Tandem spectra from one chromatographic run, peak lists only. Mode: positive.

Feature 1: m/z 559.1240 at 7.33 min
129.9845 = 81, 223.0557 = 73, 277.1491 = 69, 282.2953 = 100, 302.1310 = 73
344.1622 = 79, 348.7038 = 69, 359.1879 = 71, 386.3199 = 69, 439.3572 = 92

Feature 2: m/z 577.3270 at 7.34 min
127.0760 = 51, 168.9400 = 51, 196.9515 = 47, 240.9565 = 100, 242.9719 = 47
282.2786 = 77, 409.1545 = 47, 450.2920 = 46, 544.1070 = 46, 575.3642 = 48

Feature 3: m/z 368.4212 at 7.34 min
114.1280 = 15, 142.9405 = 18, 196.0364 = 19, 269.9762 = 16, 283.0348 = 18
283.2759 = 23, 285.0003 = 12, 311.1470 = 13, 324.3332 = 14, 368.4225 = 100

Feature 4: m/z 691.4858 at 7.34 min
175.0319 = 15, 178.0625 = 19, 249.1663 = 15, 249.1915 = 17, 333.1562 = 16
350.1362 = 18, 388.7335 = 26, 458.2585 = 15, 537.4027 = 17, 691.4924 = 100

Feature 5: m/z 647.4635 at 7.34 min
130.1593 = 12, 131.0145 = 15, 291.2638 = 11, 315.2010 = 12, 344.8160 = 12
434.2243 = 13, 496.4432 = 11, 506.5786 = 13, 616.3834 = 11, 647.4669 = 100

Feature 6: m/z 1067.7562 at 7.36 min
128.9586 = 10, 129.9867 = 10, 182.0604 = 9, 537.3911 = 40, 538.3956 = 19
551.4152 = 21, 553.2607 = 13, 553.3699 = 100, 554.2687 = 11, 554.3735 = 43

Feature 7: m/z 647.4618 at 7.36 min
124.9868 = 94, 135.0060 = 76, 249.1254 = 75, 292.9543 = 73, 297.2761 = 76
406.7449 = 69, 561.3857 = 92, 562.8827 = 78, 604.4100 = 84, 643.8447 = 100

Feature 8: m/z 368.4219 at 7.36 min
135.1078 = 90, 146.9708 = 100, 268.0110 = 90, 289.1413 = 94, 298.3305 = 87
306.2025 = 75, 306.2443 = 100, 324.2937 = 94, 351.1721 = 79, 365.9601 = 83

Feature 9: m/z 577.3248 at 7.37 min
143.0190 = 41, 150.0658 = 46, 240.9637 = 98, 366.2228 = 48, 409.1418 = 100
410.1599 = 86, 411.1602 = 43, 412.1554 = 47, 501.3673 = 57, 575.3700 = 54

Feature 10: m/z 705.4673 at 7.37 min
184.8857 = 70, 322.1825 = 70, 326.2644 = 78, 371.1680 = 63, 409.1649 = 68
480.4936 = 67, 537.4011 = 100, 538.4007 = 63, 539.3956 = 72, 627.9452 = 68

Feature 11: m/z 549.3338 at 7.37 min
105.0703 = 82, 206.2253 = 86, 225.0821 = 77, 226.0788 = 78, 323.0476 = 80
377.1923 = 95, 438.2148 = 77, 490.3026 = 80, 541.2693 = 78, 549.3326 = 100

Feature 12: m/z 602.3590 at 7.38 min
246.1492 = 47, 274.1510 = 50, 292.1538 = 59, 347.1590 = 47, 368.2287 = 46
490.2385 = 45, 537.3937 = 100, 538.3983 = 44, 542.3499 = 58, 543.3510 = 47

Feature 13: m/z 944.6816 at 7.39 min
318.1707 = 19, 375.2202 = 7, 430.2942 = 100, 431.2963 = 42, 431.3544 = 8
432.2993 = 11, 432.8976 = 7, 537.3975 = 58, 538.4028 = 39, 539.3942 = 14

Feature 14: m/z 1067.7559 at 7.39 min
191.1458 = 20, 537.4046 = 75, 538.3781 = 29, 549.3427 = 35, 550.3353 = 32
551.4095 = 27, 553.2775 = 26, 553.3686 = 100, 554.3693 = 27, 556.3682 = 21

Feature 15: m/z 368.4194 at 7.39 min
116.0538 = 100, 116.9281 = 85, 131.9088 = 82, 136.9368 = 48, 154.0489 = 40
268.9794 = 52, 310.3116 = 52, 324.3358 = 70, 331.0847 = 33, 366.4510 = 35

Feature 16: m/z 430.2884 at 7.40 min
133.0933 = 41, 139.0786 = 48, 167.0721 = 49, 215.2682 = 63, 262.1103 = 51
275.2172 = 50, 311.3031 = 46, 318.1686 = 100, 427.3283 = 83, 428.3435 = 43

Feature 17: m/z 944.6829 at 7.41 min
297.8423 = 6, 318.1746 = 6, 430.2930 = 100, 431.2968 = 19, 433.3025 = 11
435.2726 = 8, 500.4373 = 6, 537.3922 = 59, 538.4006 = 20, 539.3909 = 10

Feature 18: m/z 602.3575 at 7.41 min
179.0037 = 63, 228.1407 = 55, 229.1393 = 41, 274.1424 = 43, 292.1514 = 96
431.2222 = 42, 537.3925 = 95, 538.4049 = 67, 542.3410 = 89, 602.3638 = 100

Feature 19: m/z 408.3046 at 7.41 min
131.0849 = 46, 134.0594 = 54, 134.1009 = 38, 194.1181 = 36, 204.1042 = 32
222.1150 = 62, 240.1266 = 38, 250.1769 = 100, 251.1713 = 36, 367.8965 = 61

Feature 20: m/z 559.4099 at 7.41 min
165.0869 = 10, 189.8712 = 8, 197.1217 = 7, 201.0758 = 8, 301.2074 = 9
302.2102 = 14, 359.2139 = 7, 457.2786 = 8, 473.4169 = 9, 559.4166 = 100

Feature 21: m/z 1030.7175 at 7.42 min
184.8937 = 27, 221.1408 = 27, 226.9484 = 50, 258.2802 = 26, 270.7614 = 26
385.1742 = 30, 404.2031 = 29, 516.3323 = 100, 517.3311 = 34, 518.3280 = 26

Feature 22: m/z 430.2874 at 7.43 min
228.0231 = 55, 229.0913 = 40, 231.9651 = 39, 297.2896 = 40, 311.2883 = 61
318.1493 = 45, 331.2623 = 40, 427.3355 = 100, 428.3450 = 54, 430.2920 = 97

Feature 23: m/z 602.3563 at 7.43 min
225.1022 = 34, 228.1362 = 23, 284.9833 = 21, 334.1520 = 23, 479.1548 = 22
537.3979 = 100, 537.4473 = 20, 538.4054 = 21, 542.3537 = 32, 599.3607 = 21

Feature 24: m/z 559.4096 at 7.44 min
129.0557 = 47, 210.0902 = 68, 227.2214 = 52, 269.8713 = 48, 301.2128 = 100
349.2166 = 52, 399.3089 = 46, 479.2419 = 46, 528.3494 = 51, 556.8638 = 54

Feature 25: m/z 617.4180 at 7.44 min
170.9366 = 27, 240.9577 = 41, 242.9544 = 26, 382.1685 = 19, 409.1511 = 32
537.3771 = 19, 577.3374 = 35, 579.3429 = 26, 615.4789 = 18, 617.4204 = 100

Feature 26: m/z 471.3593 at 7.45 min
108.0843 = 8, 137.0975 = 6, 186.0863 = 10, 286.0391 = 8, 330.1183 = 9
341.3097 = 9, 395.3414 = 7, 460.4588 = 10, 468.3506 = 7, 471.3625 = 100

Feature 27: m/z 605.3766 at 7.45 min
169.8023 = 22, 246.1153 = 18, 302.1547 = 20, 329.1210 = 17, 361.1968 = 17
390.1939 = 18, 431.2468 = 17, 537.3954 = 100, 538.3900 = 21, 603.4046 = 27

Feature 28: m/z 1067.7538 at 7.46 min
107.9623 = 17, 448.7721 = 18, 537.3925 = 57, 539.4360 = 17, 543.8787 = 17
551.4019 = 28, 552.4213 = 21, 553.3678 = 100, 554.3789 = 24, 555.3640 = 26

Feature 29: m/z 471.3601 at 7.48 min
116.0559 = 45, 138.8673 = 38, 180.0463 = 41, 184.8909 = 100, 229.2086 = 38
312.3697 = 64, 415.6798 = 51, 427.2758 = 42, 469.3247 = 37, 469.3892 = 42

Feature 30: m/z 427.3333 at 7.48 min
168.1310 = 81, 169.0199 = 58, 228.2755 = 61, 236.9261 = 58, 244.0993 = 63
301.1902 = 95, 302.2100 = 63, 311.2930 = 100, 311.3015 = 73, 316.8598 = 70

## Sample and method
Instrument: maXis
Method: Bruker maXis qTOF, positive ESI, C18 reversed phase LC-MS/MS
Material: natural product library compound MLS001140964
Run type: standard
Study: NIH Natural Products Library
Repository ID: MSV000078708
